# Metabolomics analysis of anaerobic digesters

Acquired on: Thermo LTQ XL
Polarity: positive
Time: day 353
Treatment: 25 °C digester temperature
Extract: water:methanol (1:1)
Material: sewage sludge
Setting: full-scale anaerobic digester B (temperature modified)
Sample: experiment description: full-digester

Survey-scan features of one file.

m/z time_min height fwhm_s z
373.350 6.31 8.8e3 25 -
170.128 6.31 7.6e3 23 -
267.172 6.31 7.4e3 37 -
95.060 6.32 7.1e3 54 -
339.141 6.34 7.0e4 18 -
432.280 6.34 5.3e4 20 1
274.281 6.34 1.7e4 16 -
274.266 6.35 1.3e4 15 -
64.015 6.37 2.4e5 16 -
453.209 6.38 1.4e4 12 -
340.144 6.38 1.1e4 18 -
163.968 6.38 7.4e3 14 -
152.056 6.40 2.2e5 13 -
370.331 6.40 3.8e4 31 -
165.109 6.40 3.4e4 14 -
120.966 6.40 2.1e4 25 -
113.054 6.40 2.1e4 16 -
96.921 6.40 1.9e4 11 -
79.989 6.43 2.4e5 6 -
430.264 6.43 1.9e4 26 -
112.052 6.43 1.2e4 10 -
286.150 6.44 4.7e4 21 -
124.086 6.44 2.7e4 25 -
274.279 6.44 1.6e4 20 -
81.044 6.44 9.8e3 38 -
274.267 6.46 1.5e4 12 -
455.188 6.47 2.6e5 16 1
250.080 6.47 1.1e4 26 -
344.228 6.47 9.2e3 36 -
152.056 6.49 2.1e5 5 -
373.350 6.49 7.1e3 5 -
379.147 6.50 1.3e4 18 -
112.896 6.50 8.9e3 8 -
469.204 6.50 7.5e3 17 -
287.154 6.52 7.4e3 15 -
326.067 6.52 7.2e3 17 -
453.331 6.53 9.4e3 7 -
471.182 6.55 3.1e4 15 -
120.966 6.55 1.2e4 11 -
254.175 6.56 3.0e4 10 -
104.992 6.56 2.0e4 14 -
475.343 6.56 1.0e4 15 -
453.354 6.56 9.6e3 6 -
153.060 6.58 9.8e3 25 -
114.066 6.58 9.0e3 6 -
475.308 6.59 1.4e4 14 -
459.350 6.59 1.3e4 18 -
472.186 6.59 9.4e3 9 -
511.395 6.61 1.5e5 13 1
319.303 6.61 1.0e4 22 -
391.285 6.61 8.9e3 9 -
190.012 6.62 2.1e4 17 -
448.274 6.62 1.7e4 25 -
288.117 6.62 8.4e3 20 -
348.053 6.62 8.3e3 21 -
83.060 6.64 1.2e4 28 -
96.922 6.64 1.2e4 14 -
269.107 6.64 1.2e4 15 -
498.400 6.64 9.0e3 18 -
496.420 6.64 8.9e3 8 -
326.157 6.64 7.5e3 20 -
60.044 6.65 3.0e5 15 -
152.056 6.65 2.9e5 11 -
326.378 6.65 3.0e4 10 1
286.121 6.65 7.3e3 18 -
306.059 6.67 6.0e4 14 1
497.234 6.69 1.8e4 27 -
79.989 6.70 2.8e5 11 -
476.305 6.70 7.3e4 15 -
165.109 6.72 4.5e4 21 -
176.139 6.72 2.5e4 34 -
363.141 6.72 1.6e4 15 -
286.310 6.72 1.0e4 8 -
81.044 6.72 8.8e3 29 -
300.201 6.72 7.1e3 36 -
406.202 6.73 2.0e5 21 -
287.116 6.73 5.4e4 16 -
381.152 6.73 2.4e4 13 -
487.177 6.73 1.2e4 8 -
411.321 6.73 1.1e4 69 -
302.268 6.73 1.0e4 11 -
513.229 6.73 7.4e3 17 -
60.044 6.75 3.0e5 5 -
342.212 6.75 4.5e4 23 -
112.895 6.75 1.3e4 25 -
268.097 6.75 1.3e4 13 -
244.092 6.76 9.8e4 18 1
332.330 6.76 9.1e3 13 -
356.388 6.76 8.0e3 8 -
266.074 6.76 7.9e3 11 -
118.086 6.78 5.2e4 44 -
407.205 6.78 4.9e4 23 1
474.290 6.78 1.6e4 27 -
113.071 6.78 7.8e3 9 -
101.071 6.79 2.4e5 14 -
111.066 6.79 4.0e4 7 -
360.222 6.79 3.1e4 18 -
282.048 6.79 2.2e4 14 -
83.060 6.79 1.4e4 13 -
300.289 6.81 2.1e5 7 1
358.342 6.81 6.6e4 7 1
276.278 6.81 2.7e4 9 -
274.237 6.81 1.3e4 30 -
304.299 6.82 5.8e4 9 1
112.895 6.82 1.3e4 9 -
223.074 6.82 1.1e4 17 -
60.044 6.84 3.1e5 9 -
114.091 6.84 1.3e4 5 -
274.266 6.85 9.3e4 4 -
274.281 6.85 9.1e4 17 1
81.987 6.85 1.4e4 22 -
286.273 6.88 2.1e4 10 -
275.282 6.88 2.1e4 16 -
262.237 6.88 8.0e3 11 -
274.279 6.90 1.1e5 16 1
272.258 6.90 7.1e4 10 1
274.263 6.90 3.2e4 17 -
275.271 6.90 3.0e4 12 -
330.311 6.90 2.3e4 9 -
96.921 6.90 8.8e3 18 -
164.102 6.90 8.2e3 25 -
256.257 6.90 7.9e3 17 -
346.332 6.90 7.8e3 7 -
274.267 6.91 9.4e4 15 1
285.102 6.91 9.7e3 14 -
242.284 6.93 2.5e5 18 1
546.398 6.93 7.4e3 15 -
95.024 6.93 7.1e3 11 -
101.071 6.94 2.6e5 5 -
258.242 6.94 1.8e5 7 1
520.331 6.94 5.1e4 23 1
112.888 6.94 1.0e4 12 -
112.625 6.94 7.9e3 13 -
284.098 6.96 7.6e4 16 -
316.296 6.96 2.0e4 8 -
541.260 6.96 1.9e4 23 -
518.316 6.96 1.2e4 5 -
274.284 6.97 4.2e4 7 -
274.260 6.97 3.4e4 13 -
274.289 6.97 3.2e4 17 -
114.091 6.97 1.6e4 15 -
318.278 6.97 1.3e4 9 -
359.371 6.97 9.6e3 23 -
274.291 6.99 2.3e4 8 -
368.424 6.99 1.4e4 14 -
274.305 6.99 1.1e4 12 -
274.299 6.99 1.1e4 7 -
269.080 6.99 1.0e4 17 -
274.243 6.99 9.2e3 14 -
274.238 7.00 2.1e4 7 -
275.272 7.00 1.9e4 10 -
286.119 7.02 2.3e4 5 -
322.055 7.02 2.1e4 16 -
356.352 7.02 2.1e4 27 -
146.093 7.02 8.8e3 34 -
302.305 7.03 8.3e4 24 -
330.336 7.03 4.8e4 23 -
373.350 7.03 1.2e4 22 -
246.242 7.05 6.6e4 12 1
328.321 7.05 3.3e4 28 -
358.367 7.05 3.2e4 30 -
453.345 7.05 8.3e3 5 -
165.109 7.06 5.8e4 5 -
286.107 7.06 1.1e4 18 -
267.172 7.06 8.9e3 10 -
117.113 7.06 8.4e3 4 -
79.029 7.06 7.6e3 8 -
284.331 7.08 1.3e4 14 -
331.340 7.08 1.2e4 13 -
371.265 7.08 9.2e3 17 -
393.247 7.08 8.8e3 17 -
166.106 7.09 4.2e4 13 -
303.308 7.09 1.4e4 26 -
316.321 7.09 8.3e3 16 -
329.324 7.09 8.2e3 13 -
391.284 7.09 8.0e3 13 -
164.106 7.11 2.9e4 20 -
362.326 7.11 2.9e4 10 1
260.221 7.11 1.4e4 21 -
170.128 7.11 1.0e4 19 -
378.321 7.11 7.9e3 23 -
346.332 7.11 7.9e3 9 -
536.326 7.12 2.2e4 19 -
105.042 7.12 9.0e3 14 -
526.429 7.12 8.1e3 12 -
143.081 7.12 7.2e3 6 -
244.263 7.14 2.4e5 7 1
111.066 7.14 1.8e4 17 -
320.295 7.14 1.6e4 7 -
204.141 7.14 7.8e3 5 -
60.044 7.15 3.5e5 20 -
79.989 7.15 3.0e5 7 -
325.227 7.15 1.5e4 7 -
131.162 7.15 9.1e3 15 -
372.347 7.17 5.2e4 23 -
274.263 7.17 9.2e3 5 -
212.118 7.17 9.2e3 22 -
214.253 7.18 4.5e4 10 1
370.331 7.18 4.3e4 20 1
218.211 7.18 3.7e4 11 -
181.028 7.18 3.5e4 14 -
228.268 7.18 3.0e4 10 -
260.258 7.18 1.7e4 13 -
344.167 7.20 1.5e4 23 -
565.361 7.20 1.3e4 23 -
117.113 7.20 9.5e3 6 -
346.306 7.20 8.7e3 8 -
330.042 7.20 8.1e3 22 -
364.091 7.20 8.0e3 19 -
286.310 7.20 7.5e3 6 -
585.286 7.21 1.6e4 11 -
288.253 7.23 1.2e5 13 1
200.237 7.23 7.4e4 6 1
112.895 7.23 1.5e4 36 -
562.342 7.23 1.0e4 21 -
113.070 7.23 9.2e3 5 -
268.097 7.24 1.6e4 9 -
429.318 7.24 1.6e4 8 -
178.125 7.24 1.3e4 21 -
246.206 7.26 1.7e5 25 1
165.113 7.26 1.3e5 24 -
564.358 7.26 3.8e4 20 -
286.108 7.26 1.4e4 6 -
302.268 7.26 1.2e4 12 -
382.028 7.26 8.2e3 19 -
225.134 7.26 7.9e3 21 -
557.256 7.26 7.2e3 8 -
334.295 7.27 9.9e4 6 1
186.221 7.27 4.3e4 5 -
258.279 7.27 2.4e4 14 -
112.050 7.27 1.0e4 18 -
81.044 7.27 8.2e3 7 -
79.989 7.29 2.7e5 7 -
123.091 7.29 1.9e5 30 1
146.094 7.29 1.6e4 12 -
59.061 7.29 9.7e3 5 -
337.125 7.30 1.9e4 17 -
316.196 7.30 1.2e4 24 -
435.250 7.30 1.0e4 17 -
104.992 7.30 7.9e3 8 -
114.091 7.32 1.7e4 21 -
326.066 7.32 1.1e4 21 -
309.097 7.32 7.3e3 11 -
325.069 7.33 9.3e3 8 -
60.044 7.35 3.8e5 13 -
463.302 7.35 1.0e4 15 -
267.171 7.35 8.3e3 8 -
79.989 7.36 2.9e5 15 -
123.091 7.36 2.4e5 12 -
321.152 7.36 2.1e4 21 -
479.276 7.36 9.2e3 25 -
164.171 7.36 7.4e3 30 -
146.099 7.36 7.2e3 11 -
164.116 7.38 1.6e4 19 -
608.384 7.39 3.7e4 19 1
120.966 7.39 1.5e4 10 -
580.353 7.39 1.4e4 9 -
202.216 7.39 8.7e3 14 -
274.237 7.41 1.9e4 10 -
163.968 7.41 1.2e4 12 -
130.159 7.42 3.2e5 8 1
346.331 7.42 1.8e4 7 -
359.221 7.42 1.4e4 16 -
580.352 7.42 1.4e4 29 -
629.313 7.44 1.8e4 12 -
286.105 7.44 1.2e4 20 -
165.109 7.45 1.1e5 35 -
319.115 7.45 6.1e4 21 -
81.987 7.45 1.5e4 35 -
279.170 7.47 4.0e4 19 -
399.358 7.47 2.4e4 9 -
178.125 7.47 9.9e3 9 -
738.569 7.48 4.9e4 33 -
207.159 7.48 1.7e4 20 -
199.180 7.48 1.5e4 29 -
303.141 7.49 1.4e4 12 -
316.197 7.49 1.3e4 5 -
526.430 7.49 9.8e3 7 -
502.373 7.51 1.7e4 42 -
360.236 7.52 2.9e5 13 -
340.259 7.52 1.1e5 11 1
359.221 7.52 3.5e4 13 2
359.214 7.52 1.7e4 9 -
398.002 7.52 1.4e4 31 -
698.485 7.54 4.4e4 8 2
325.073 7.54 1.6e4 11 -
299.189 7.54 1.3e4 4 -
360.737 7.55 3.6e4 12 -
146.094 7.55 2.0e4 6 -
624.379 7.55 1.5e4 21 -
288.117 7.55 1.4e4 46 -
780.454 7.55 1.1e4 18 -
95.060 7.55 7.4e3 10 -
737.564 7.57 1.4e5 32 -
340.761 7.57 5.4e4 9 -
228.232 7.57 1.9e4 8 -
482.404 7.57 1.0e4 10 -
298.186 7.58 5.9e4 20 -
754.438 7.58 2.1e4 15 -
265.154 7.58 2.0e4 5 -
755.431 7.58 1.8e4 26 -
679.491 7.58 1.5e4 7 -
673.340 7.58 1.4e4 12 -
320.118 7.58 1.0e4 16 -
287.116 7.60 1.1e5 46 -
361.229 7.60 8.1e4 11 2
652.411 7.60 2.6e4 16 -
739.571 7.60 2.1e4 8 -
262.201 7.60 1.5e4 32 -
260.222 7.60 1.4e4 8 -
194.666 7.60 1.2e4 23 -
606.368 7.60 1.1e4 8 -
358.270 7.63 1.5e4 12 -
359.743 7.63 1.4e4 8 -
66.149 7.63 1.2e4 31 -
303.141 7.63 1.1e4 9 -
268.097 7.64 3.0e4 7 -
343.295 7.64 1.3e4 5 -
479.276 7.64 1.3e4 28 -
378.321 7.64 1.1e4 35 -
64.015 7.66 2.1e5 17 -
753.435 7.66 5.4e4 18 -
197.164 7.66 1.2e4 14 -
192.141 7.67 3.5e4 15 -
120.966 7.67 1.0e4 5 -
79.989 7.69 3.3e5 7 -
289.096 7.70 2.5e4 10 -
696.437 7.72 2.0e4 19 -
372.346 7.72 1.3e4 22 -
74.096 7.75 7.7e4 20 -
81.044 7.75 1.3e4 19 -
155.154 7.76 3.5e4 13 -
286.106 7.76 1.4e4 12 -
161.107 7.78 2.4e4 6 -
358.368 7.78 9.3e3 10 -
246.206 7.79 1.8e5 27 -
144.080 7.79 1.8e4 4 -
325.070 7.79 1.1e4 23 -
367.229 7.79 8.1e3 12 -
59.061 7.81 2.2e4 13 -
260.222 7.81 1.1e4 7 -
122.096 7.81 9.1e3 13 -
64.015 7.82 2.1e5 5 -
166.115 7.82 8.4e3 7 -
111.091 7.83 1.1e4 10 -
370.178 7.83 7.2e3 7 -
379.249 7.86 2.2e4 11 2
344.254 7.86 1.5e4 22 -
88.075 7.88 7.4e4 31 -
389.713 7.88 1.5e4 10 -
740.463 7.88 1.1e4 6 -
668.407 7.88 1.1e4 11 -
391.284 7.88 9.3e3 29 -
754.440 7.88 8.8e3 10 -
419.276 7.89 1.7e4 28 -
232.190 7.89 1.6e4 12 -
202.180 7.89 1.3e4 13 -
382.028 7.89 8.7e3 20 -
64.015 7.91 2.2e5 7 1
165.109 7.91 1.9e5 18 -
178.125 7.91 1.9e4 17 -
83.060 7.91 1.1e4 35 -
281.116 7.91 9.3e3 20 -
111.066 7.92 8.5e3 32 -
264.216 7.92 7.1e3 6 -
287.116 7.95 1.2e5 33 -
712.432 7.95 9.8e3 20 -
482.404 7.95 7.2e3 13 -
286.106 7.97 1.8e4 22 -
160.107 7.97 9.6e3 5 -
358.367 7.97 8.9e3 20 -
411.726 7.98 2.2e4 5 -
356.352 7.98 7.9e3 13 -
164.096 7.98 7.9e3 5 -
401.261 8.00 3.6e4 13 2
166.112 8.00 1.7e4 4 -
380.300 8.00 1.2e4 5 -
275.277 8.00 1.1e4 6 -
164.095 8.00 7.2e3 13 -
111.091 8.03 1.4e4 20 -
146.094 8.03 1.3e4 13 -
199.180 8.03 1.0e4 28 -
165.109 8.04 1.8e5 6 -
166.106 8.04 1.3e5 26 -
246.189 8.04 1.9e4 10 -
500.380 8.04 1.3e4 14 -
475.324 8.04 1.2e4 10 -
398.002 8.04 9.3e3 20 -
370.331 8.04 8.2e3 37 -
472.316 8.06 1.0e5 6 2
178.122 8.06 1.9e4 33 -
263.142 8.06 1.8e4 18 -
402.313 8.06 1.5e4 6 -
411.322 8.06 1.3e4 27 -
225.134 8.06 1.2e4 15 -
189.032 8.06 1.1e4 27 -
164.095 8.06 9.2e3 9 -
269.098 8.06 7.3e3 12 -
60.044 8.07 3.7e5 6 -
453.343 8.07 8.7e4 9 2
